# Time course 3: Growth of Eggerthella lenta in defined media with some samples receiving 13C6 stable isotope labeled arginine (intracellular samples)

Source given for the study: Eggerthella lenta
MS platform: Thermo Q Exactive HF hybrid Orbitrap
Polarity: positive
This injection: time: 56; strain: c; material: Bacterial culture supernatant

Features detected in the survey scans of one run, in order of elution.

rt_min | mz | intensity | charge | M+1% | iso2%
3.87 | 140.9666 | 4.0e4 | - | - | -
3.87 | 214.1321 | 3.7e4 | - | - | -
3.88 | 218.0910 | 3.7e4 | - | - | -
3.89 | 214.9769 | 8.6e4 | - | - | -
3.89 | 183.9847 | 7.8e4 | - | - | -
3.90 | 336.3113 | 3.9e4 | - | - | -
3.92 | 99.0138 | 6.6e4 | - | - | -
3.94 | 214.0527 | 6.7e4 | - | - | -
3.94 | 99.9690 | 4.4e4 | - | - | -
3.94 | 140.9664 | 3.9e4 | - | - | -
3.94 | 165.1138 | 3.7e4 | - | - | -
3.95 | 214.0672 | 1.6e5 | - | - | -
3.95 | 100.0775 | 4.0e4 | - | - | -
3.96 | 214.0351 | 2.2e5 | - | - | -
3.96 | 214.1503 | 1.7e5 | - | - | -
3.96 | 196.1188 | 7.5e4 | - | - | -
3.96 | 141.9293 | 4.8e4 | - | - | -
3.96 | 97.9650 | 4.0e4 | - | - | -
3.97 | 214.1220 | 8.0e4 | - | - | -
3.97 | 304.2846 | 5.1e4 | - | - | -
3.97 | 158.0349 | 4.0e4 | - | - | -
3.97 | 143.1544 | 3.9e4 | - | - | -
3.97 | 99.0136 | 3.8e4 | - | - | -
3.98 | 140.9666 | 4.4e4 | - | - | -
3.99 | 140.1072 | 3.1e5 | 1 | 13 | -
3.99 | 196.1560 | 9.4e4 | - | - | -
3.99 | 338.3420 | 6.3e4 | - | - | -
3.99 | 320.8841 | 4.4e4 | - | - | -
3.99 | 119.9753 | 3.6e4 | - | - | -
4.00 | 441.7884 | 9.1e4 | - | - | -
4.00 | 124.1123 | 3.8e4 | - | - | -
4.00 | 494.8122 | 3.7e4 | - | - | -
4.02 | 99.0137 | 6.2e4 | - | - | -
4.02 | 241.2281 | 5.3e4 | - | - | -
4.02 | 144.9770 | 3.6e4 | - | - | -
4.03 | 182.9759 | 1.4e5 | - | - | -
4.03 | 74.0939 | 1.2e5 | - | - | -
4.03 | 190.1436 | 1.1e5 | - | - | -
4.03 | 144.9756 | 4.7e4 | - | - | -
4.03 | 214.2040 | 4.6e4 | - | - | -
4.03 | 153.1024 | 4.5e4 | - | - | -
4.04 | 213.2129 | 1.3e5 | - | - | -
4.04 | 128.1072 | 1.2e5 | - | - | -
4.04 | 278.1858 | 6.0e4 | - | - | -
4.04 | 183.0013 | 4.1e4 | - | - | -
4.04 | 106.0500 | 4.0e4 | - | - | -
4.04 | 165.1391 | 4.0e4 | - | - | -
4.05 | 214.1498 | 2.2e5 | - | - | -
4.05 | 196.1830 | 1.8e5 | - | - | -
4.05 | 213.2076 | 8.9e4 | - | - | -
4.05 | 214.9774 | 8.7e4 | - | - | -
4.05 | 155.1545 | 3.7e4 | - | - | -
4.06 | 214.0276 | 1.0e5 | - | - | -
4.06 | 74.1085 | 7.1e4 | - | - | -
4.06 | 100.0394 | 4.2e4 | - | - | -
4.07 | 77.0390 | 5.7e5 | - | - | -
4.07 | 214.0705 | 2.7e5 | - | - | -
4.07 | 215.1050 | 9.1e4 | - | - | -
4.07 | 198.1955 | 8.1e4 | - | - | -
4.07 | 449.8145 | 5.3e4 | - | - | -
4.07 | 217.0980 | 5.3e4 | - | - | -
4.07 | 246.2427 | 4.9e4 | - | - | -
4.07 | 394.3526 | 4.6e4 | - | - | -
4.08 | 192.1020 | 2.3e5 | - | - | -
4.08 | 114.1279 | 2.1e5 | - | - | -
4.08 | 162.0585 | 1.9e5 | - | - | -
4.08 | 74.0940 | 1.3e5 | - | - | -
4.08 | 182.9977 | 6.9e4 | - | - | -
4.08 | 196.1881 | 6.0e4 | - | - | -
4.08 | 99.9693 | 5.7e4 | - | - | -
4.08 | 214.0395 | 4.6e4 | - | - | -
4.08 | 442.2897 | 3.9e4 | - | - | -
4.09 | 196.1532 | 7.6e4 | - | - | -
4.09 | 214.0541 | 6.8e4 | - | - | -
4.09 | 214.0479 | 5.8e4 | - | - | -
4.09 | 197.0012 | 5.2e4 | - | - | -
4.09 | 117.1104 | 4.6e4 | - | - | -
4.09 | 154.0977 | 3.6e4 | - | - | -
4.11 | 228.2322 | 5.1e4 | - | - | -
4.12 | 118.0684 | 5.6e4 | - | - | -
4.13 | 233.1219 | 5.3e4 | - | - | -
4.14 | 214.0314 | 2.9e5 | - | - | -
4.14 | 260.2589 | 6.3e4 | - | - | -
4.16 | 159.1211 | 1.9e5 | - | - | -
4.16 | 74.0846 | 8.8e4 | - | - | -
4.16 | 99.0137 | 5.2e4 | - | - | -
4.16 | 106.0500 | 3.6e4 | - | - | -
4.17 | 74.1016 | 6.2e4 | - | - | -
4.17 | 99.0918 | 3.6e4 | - | - | -
4.18 | 214.9777 | 5.7e4 | - | - | -
4.18 | 213.2072 | 5.6e4 | - | - | -
4.19 | 195.1234 | 1.3e5 | - | - | -
4.19 | 196.2198 | 8.4e4 | - | - | -
4.19 | 198.1961 | 7.9e4 | - | - | -
4.19 | 297.9175 | 4.3e4 | - | - | -
4.19 | 187.0169 | 3.9e4 | - | - | -
4.19 | 179.0643 | 3.8e4 | - | - | -
4.20 | 239.1757 | 6.1e5 | 1 | 14 | -
4.20 | 331.2053 | 3.4e5 | 1 | 20 | -
4.20 | 214.0603 | 8.1e4 | - | - | -
4.20 | 231.1029 | 5.1e4 | - | - | -
4.20 | 258.8861 | 4.2e4 | - | - | -
4.20 | 212.1649 | 3.7e4 | - | - | -
4.20 | 141.9724 | 3.6e4 | - | - | -
4.20 | 86.0602 | 2.0e5 | - | - | -
4.20 | 182.9762 | 1.8e5 | - | - | -
4.20 | 96.9610 | 1.2e5 | - | - | -
4.20 | 147.0767 | 9.5e4 | - | - | -
4.20 | 197.1683 | 9.3e4 | - | - | -
4.20 | 313.1435 | 5.2e4 | - | - | -
4.20 | 371.3157 | 4.7e4 | - | - | -
4.20 | 60.0576 | 4.5e4 | - | - | -
4.20 | 97.9652 | 4.5e4 | - | - | -
4.20 | 246.2428 | 4.4e4 | - | - | -
4.20 | 210.1849 | 4.3e4 | - | - | -
4.21 | 214.0308 | 2.9e5 | - | - | -
4.21 | 141.9523 | 2.1e5 | - | - | -
4.21 | 154.1228 | 4.1e4 | - | - | -
4.21 | 363.7899 | 4.1e4 | - | - | -
4.22 | 218.0911 | 4.8e4 | - | - | -
4.22 | 105.0700 | 4.6e4 | - | - | -
4.22 | 234.1153 | 4.5e4 | - | - | -
4.22 | 100.0394 | 4.4e4 | - | - | -
4.23 | 176.1286 | 5.0e4 | - | - | -
4.23 | 140.9668 | 4.5e4 | - | - | -
4.24 | 214.1494 | 2.2e5 | 1 | 14 | -
4.24 | 77.9988 | 3.7e4 | - | - | -
4.25 | 196.1212 | 5.4e4 | - | - | -
4.25 | 318.9082 | 5.4e4 | - | - | -
4.27 | 215.1049 | 8.8e4 | - | - | -
4.27 | 140.9667 | 5.0e4 | - | - | -
4.28 | 69.0449 | 5.0e4 | - | - | -
4.28 | 200.0746 | 4.5e4 | - | - | -
4.28 | 168.9198 | 4.1e4 | - | - | -
4.29 | 214.0296 | 2.1e5 | - | - | -
4.29 | 214.2044 | 3.7e4 | - | - | -
4.29 | 110.5219 | 3.6e4 | - | - | -
4.31 | 130.0865 | 5.9e5 | 1 | 7 | -
4.31 | 196.1615 | 2.4e5 | - | - | -
4.31 | 140.9666 | 6.9e4 | - | - | -
4.31 | 217.0980 | 5.3e4 | - | - | -
4.31 | 256.1763 | 4.2e4 | - | - | -
4.32 | 141.9526 | 2.2e5 | - | - | -
4.32 | 182.9760 | 2.0e5 | - | - | -
4.32 | 141.9892 | 8.0e4 | - | - | -
4.32 | 239.1494 | 7.8e4 | - | - | -
4.32 | 99.0138 | 7.2e4 | - | - | -
4.32 | 300.2020 | 7.1e4 | - | - | -
4.32 | 78.0422 | 5.6e4 | - | - | -
4.32 | 139.0755 | 3.8e4 | - | - | -
4.32 | 196.1445 | 3.7e4 | - | - | -
4.32 | 277.8604 | 3.6e4 | - | - | -
4.34 | 214.0345 | 2.8e5 | - | - | -
4.34 | 178.0354 | 4.4e4 | - | - | -
4.34 | 302.9164 | 3.8e4 | - | - | -
4.35 | 152.0707 | 4.5e4 | - | - | -
4.35 | 213.9746 | 3.7e4 | - | - | -
4.37 | 215.1049 | 1.0e5 | - | - | -
4.37 | 196.1549 | 9.9e4 | - | - | -
4.37 | 140.9666 | 7.3e4 | - | - | -
4.37 | 144.9886 | 5.6e4 | - | - | -
4.37 | 161.9735 | 5.2e4 | - | - | -
4.37 | 214.2042 | 4.6e4 | - | - | -
4.37 | 313.1434 | 4.5e4 | - | - | -
4.37 | 88.9685 | 4.4e4 | - | - | -
4.37 | 198.2367 | 3.9e4 | - | - | -
4.38 | 214.1122 | 2.1e5 | - | - | -
4.38 | 142.9557 | 9.7e4 | - | - | -
4.38 | 100.9569 | 9.2e4 | - | - | -
4.38 | 404.8165 | 6.1e4 | - | - | -
4.38 | 198.1740 | 5.8e4 | - | - | -
4.38 | 99.9691 | 5.6e4 | - | - | -
4.38 | 248.8624 | 5.1e4 | - | - | -
4.38 | 273.2535 | 4.7e4 | - | - | -
4.38 | 337.1214 | 4.3e4 | - | - | -
4.39 | 237.2324 | 1.0e5 | - | - | -
4.39 | 104.1071 | 8.1e4 | - | - | -
4.40 | 196.1180 | 6.2e4 | - | - | -
4.41 | 214.1191 | 8.6e4 | - | - | -
4.41 | 258.8860 | 5.7e4 | - | - | -
4.41 | 171.1127 | 4.1e4 | - | - | -
4.42 | 97.9727 | 5.2e4 | - | - | -
4.42 | 438.3793 | 4.3e4 | - | - | -
4.42 | 140.1265 | 4.0e4 | - | - | -
4.42 | 141.9999 | 4.0e4 | - | - | -
4.42 | 159.1493 | 3.7e4 | - | - | -
4.43 | 141.9526 | 2.3e5 | - | - | -
4.43 | 74.0939 | 1.8e5 | - | - | -
4.43 | 442.2898 | 7.9e4 | - | - | -
4.43 | 124.0758 | 4.7e4 | - | - | -
4.44 | 182.9414 | 6.4e4 | - | - | -
4.44 | 331.9163 | 6.2e4 | - | - | -
4.44 | 144.1021 | 5.2e5 | - | - | -
4.44 | 214.1506 | 1.5e5 | - | - | -
4.44 | 196.1553 | 8.9e4 | - | - | -
4.44 | 140.9668 | 6.9e4 | - | - | -
4.44 | 99.0136 | 4.8e4 | - | - | -
4.45 | 196.1803 | 1.9e5 | - | - | -
4.45 | 111.0554 | 6.8e4 | - | - | -
4.45 | 151.0965 | 4.5e4 | - | - | -
4.45 | 462.1473 | 3.7e4 | - | - | -
4.47 | 214.0673 | 1.9e5 | - | - | -
4.47 | 184.9894 | 1.1e5 | - | - | -
4.47 | 198.1599 | 5.5e4 | - | - | -
4.47 | 99.0917 | 4.8e4 | - | - | -
4.48 | 60.0446 | 5.4e5 | - | - | -
4.48 | 214.1464 | 3.2e5 | 1 | 11 | -
4.48 | 100.9321 | 3.2e5 | - | - | -
4.48 | 214.0600 | 1.0e5 | - | - | -
4.48 | 182.9977 | 9.0e4 | - | - | -
4.48 | 213.2078 | 7.0e4 | - | - | -
4.48 | 179.0643 | 4.2e4 | - | - | -
4.48 | 227.2196 | 4.0e4 | - | - | -
4.48 | 106.0500 | 3.6e4 | - | - | -
4.48 | 183.0301 | 7.8e4 | - | - | -
4.48 | 306.9018 | 7.3e4 | - | - | -
4.48 | 110.5219 | 4.3e4 | - | - | -
4.48 | 200.0747 | 3.6e4 | - | - | -
4.49 | 197.1680 | 8.8e4 | - | - | -
4.49 | 198.1955 | 7.7e4 | - | - | -
4.49 | 214.0516 | 6.0e4 | - | - | -
4.49 | 99.9688 | 4.8e4 | - | - | -
4.49 | 146.9770 | 4.4e4 | - | - | -
4.50 | 214.0296 | 2.4e5 | - | - | -
4.50 | 441.7883 | 1.4e5 | - | - | -
4.50 | 144.9569 | 8.3e4 | - | - | -
4.50 | 214.1232 | 7.9e4 | - | - | -
4.50 | 434.8217 | 5.5e4 | - | - | -
4.50 | 120.0557 | 5.1e4 | - | - | -
4.50 | 651.6801 | 4.8e4 | - | - | -
4.50 | 214.2047 | 3.8e4 | - | - | -
4.50 | 198.1343 | 3.8e4 | - | - | -
4.51 | 198.1769 | 2.7e5 | - | - | -
4.51 | 196.1615 | 2.1e5 | - | - | -
4.51 | 226.0903 | 1.6e5 | - | - | -
4.51 | 214.0636 | 1.2e5 | - | - | -
4.51 | 160.9695 | 1.1e5 | - | - | -
4.51 | 60.0576 | 9.1e4 | - | - | -
4.51 | 140.9667 | 6.8e4 | - | - | -
4.51 | 97.9651 | 5.8e4 | - | - | -
4.51 | 394.7933 | 4.0e4 | - | - | -
4.51 | 109.0762 | 3.6e4 | - | - | -
4.52 | 214.0349 | 2.5e5 | - | - | -
4.52 | 182.9776 | 2.1e5 | - | - | -
4.54 | 96.9610 | 1.5e5 | - | - | -
4.54 | 304.8919 | 9.3e4 | - | - | -
4.54 | 183.9844 | 8.3e4 | - | - | -
4.54 | 60.0576 | 6.7e4 | - | - | -
4.54 | 227.1754 | 5.5e4 | - | - | -
4.54 | 99.0136 | 5.3e4 | - | - | -
4.54 | 336.8030 | 3.8e4 | - | - | -
4.55 | 125.0711 | 3.0e5 | - | - | -
4.55 | 196.1793 | 2.1e5 | - | - | -
4.55 | 155.1181 | 1.1e5 | - | - | -
4.55 | 184.9895 | 9.8e4 | - | - | -
4.55 | 70.9419 | 6.3e4 | - | - | -
4.55 | 213.2074 | 6.1e4 | - | - | -
4.55 | 181.1700 | 5.6e4 | - | - | -
4.55 | 201.9762 | 5.6e4 | - | - | -
4.55 | 223.0544 | 5.3e4 | - | - | -
4.55 | 254.2230 | 4.0e4 | - | - | -
4.56 | 214.1189 | 1.0e5 | - | - | -
4.56 | 332.9116 | 1.0e5 | - | - | -
4.56 | 214.0565 | 8.7e4 | - | - | -
4.56 | 405.8245 | 7.7e4 | - | - | -
4.56 | 536.7276 | 4.6e4 | - | - | -
4.56 | 186.9566 | 3.7e4 | - | - | -
4.56 | 168.1581 | 3.6e4 | - | - | -
4.57 | 538.7232 | 1.3e5 | - | - | -
4.57 | 137.9877 | 1.1e5 | - | - | -
4.57 | 102.0550 | 8.3e4 | - | - | -
4.57 | 438.3790 | 4.0e4 | - | - | -
4.58 | 142.0040 | 1.7e5 | - | - | -
4.58 | 219.0482 | 5.0e4 | - | - | -
4.58 | 177.9800 | 4.9e4 | - | - | -
4.58 | 184.1811 | 4.6e4 | - | - | -
4.60 | 196.1874 | 6.5e4 | - | - | -
4.60 | 141.9462 | 6.3e4 | - | - | -
4.60 | 317.1896 | 1.0e5 | - | - | -
4.60 | 114.9643 | 9.0e4 | - | - | -
4.60 | 431.8239 | 7.9e4 | - | - | -
4.60 | 99.9481 | 6.0e4 | - | - | -
4.60 | 215.0355 | 4.3e4 | - | - | -
4.61 | 88.9321 | 1.6e5 | - | - | -
4.61 | 327.9186 | 1.3e5 | - | - | -
4.61 | 154.0864 | 6.5e4 | - | - | -
4.61 | 880.6343 | 4.9e4 | - | - | -
4.61 | 135.1018 | 4.3e4 | - | - | -
4.61 | 245.1140 | 3.6e4 | - | - | -
4.62 | 130.1592 | 4.3e5 | 1 | 10 | -
4.62 | 192.1598 | 3.3e5 | 1 | 12 | -
4.62 | 291.8847 | 1.6e5 | - | - | -
4.62 | 125.0904 | 7.2e4 | - | - | -
4.62 | 214.1223 | 6.9e4 | - | - | -
4.62 | 181.1335 | 5.8e4 | - | - | -
4.62 | 99.9692 | 4.6e4 | - | - | -
4.62 | 127.9676 | 4.5e4 | - | - | -
4.62 | 197.9800 | 4.2e4 | - | - | -
4.62 | 408.7875 | 4.0e4 | - | - | -
4.62 | 363.7898 | 4.0e4 | - | - | -
4.62 | 400.8218 | 3.6e4 | - | - | -
4.63 | 77.0390 | 5.9e5 | - | - | -
4.63 | 105.0700 | 1.1e5 | - | - | -
4.63 | 197.1686 | 8.1e4 | - | - | -
4.63 | 99.0136 | 7.5e4 | - | - | -
4.63 | 435.8199 | 6.2e4 | - | - | -
4.63 | 407.8235 | 6.2e4 | - | - | -
4.63 | 60.0574 | 6.1e4 | - | - | -
4.63 | 234.1152 | 5.9e4 | - | - | -
4.63 | 241.2280 | 5.8e4 | - | - | -
4.63 | 115.0948 | 4.4e4 | - | - | -
4.63 | 121.0649 | 4.0e4 | - | - | -
4.64 | 112.9559 | 2.5e5 | - | - | -
4.64 | 196.1202 | 7.7e4 | - | - | -
4.65 | 196.1550 | 9.6e4 | - | - | -
4.65 | 214.1278 | 7.5e4 | - | - | -
4.65 | 97.9652 | 5.6e4 | - | - | -
4.65 | 196.1467 | 4.0e4 | - | - | -
4.66 | 214.1489 | 3.2e5 | - | - | -
4.67 | 111.9845 | 6.9e4 | - | - | -
4.68 | 326.9204 | 2.6e5 | - | - | -
4.68 | 182.1905 | 2.3e5 | - | - | -
4.68 | 329.9185 | 2.1e5 | - | - | -
4.68 | 196.1792 | 2.0e5 | - | - | -
4.68 | 96.9610 | 1.7e5 | - | - | -
4.68 | 181.9932 | 1.1e5 | - | - | -
4.68 | 215.1053 | 9.6e4 | - | - | -
4.68 | 214.9771 | 9.5e4 | - | - | -
4.68 | 230.2477 | 8.1e4 | - | - | -
4.68 | 140.9668 | 7.7e4 | - | - | -
4.68 | 357.8237 | 6.5e4 | - | - | -
4.68 | 144.9886 | 6.0e4 | - | - | -
4.68 | 71.9711 | 5.4e4 | - | - | -
4.68 | 101.0711 | 5.0e4 | - | - | -
4.68 | 314.0144 | 4.5e4 | - | - | -
4.69 | 285.8938 | 5.6e5 | - | - | -
4.69 | 73.0762 | 4.1e5 | - | - | -
4.69 | 274.2742 | 2.7e5 | - | - | -
4.69 | 143.9629 | 1.8e5 | - | - | -
4.69 | 98.9722 | 1.5e5 | - | - | -
4.69 | 89.9400 | 1.2e5 | - | - | -
4.69 | 246.2427 | 1.1e5 | - | - | -
4.69 | 60.0576 | 9.3e4 | - | - | -
4.69 | 432.8227 | 8.0e4 | - | - | -
4.69 | 233.1217 | 5.9e4 | - | - | -
4.69 | 343.2122 | 5.0e4 | - | - | -
4.69 | 316.7972 | 4.7e4 | - | - | -
4.69 | 71.9722 | 4.2e4 | - | - | -
4.69 | 462.1469 | 3.8e4 | - | - | -
4.70 | 112.9669 | 3.7e4 | - | - | -
4.72 | 214.0604 | 7.9e4 | - | - | -
4.72 | 651.6800 | 6.2e4 | - | - | -
4.73 | 303.9042 | 1.3e5 | - | - | -
4.73 | 196.1445 | 6.9e4 | - | - | -
4.73 | 217.0980 | 6.4e4 | - | - | -
4.73 | 355.8767 | 5.8e4 | - | - | -
4.73 | 277.8603 | 5.1e4 | - | - | -
4.73 | 146.0966 | 3.9e4 | - | - | -
4.74 | 141.9524 | 2.7e5 | - | - | -
4.74 | 182.9761 | 2.5e5 | - | - | -
4.74 | 96.9720 | 2.1e5 | - | - | -
4.74 | 157.1701 | 1.0e5 | - | - | -
4.74 | 183.0297 | 8.7e4 | - | - | -
4.74 | 115.9642 | 6.2e4 | - | - | -
4.74 | 190.1230 | 6.0e4 | - | - | -
4.74 | 275.2775 | 5.4e4 | - | - | -
4.74 | 208.1698 | 5.0e4 | - | - | -
4.74 | 110.0602 | 4.1e4 | - | - | -
4.74 | 137.9985 | 4.0e4 | - | - | -
4.74 | 338.3420 | 4.0e4 | - | - | -
4.75 | 95.9735 | 4.7e5 | - | - | -
4.75 | 288.8917 | 3.5e5 | - | - | -
4.75 | 100.9321 | 3.2e5 | - | - | -
4.75 | 355.0413 | 1.9e5 | - | - | -
4.75 | 129.1023 | 1.5e5 | - | - | -
4.75 | 99.0137 | 9.0e4 | - | - | -
4.75 | 214.0534 | 6.5e4 | - | - | -
4.75 | 309.8954 | 4.8e4 | - | - | -
4.75 | 99.0554 | 4.8e4 | - | - | -
4.75 | 129.0659 | 4.3e4 | - | - | -
4.75 | 336.8029 | 4.3e4 | - | - | -
4.75 | 133.9600 | 4.0e4 | - | - | -
4.75 | 536.7276 | 3.7e4 | - | - | -
4.76 | 289.8892 | 4.0e5 | - | - | -
4.76 | 198.1769 | 2.7e5 | - | - | -
4.76 | 160.9730 | 1.4e5 | - | - | -
4.76 | 141.9287 | 9.5e4 | - | - | -
4.76 | 74.0853 | 9.2e4 | - | - | -
4.76 | 182.9393 | 7.7e4 | - | - | -
4.76 | 419.7751 | 6.0e4 | - | - | -
4.76 | 322.2854 | 5.7e4 | - | - | -
4.76 | 126.1109 | 4.8e4 | - | - | -
4.76 | 438.3795 | 4.3e4 | - | - | -
4.76 | 215.0349 | 4.1e4 | - | - | -
4.76 | 232.1131 | 4.6e4 | - | - | -
4.77 | 114.0663 | 2.2e5 | - | - | -
4.77 | 197.0013 | 8.5e4 | - | - | -
4.79 | 131.9744 | 1.2e5 | - | - | -
4.79 | 141.9901 | 9.3e4 | - | - | -
4.79 | 74.1080 | 8.8e4 | - | - | -
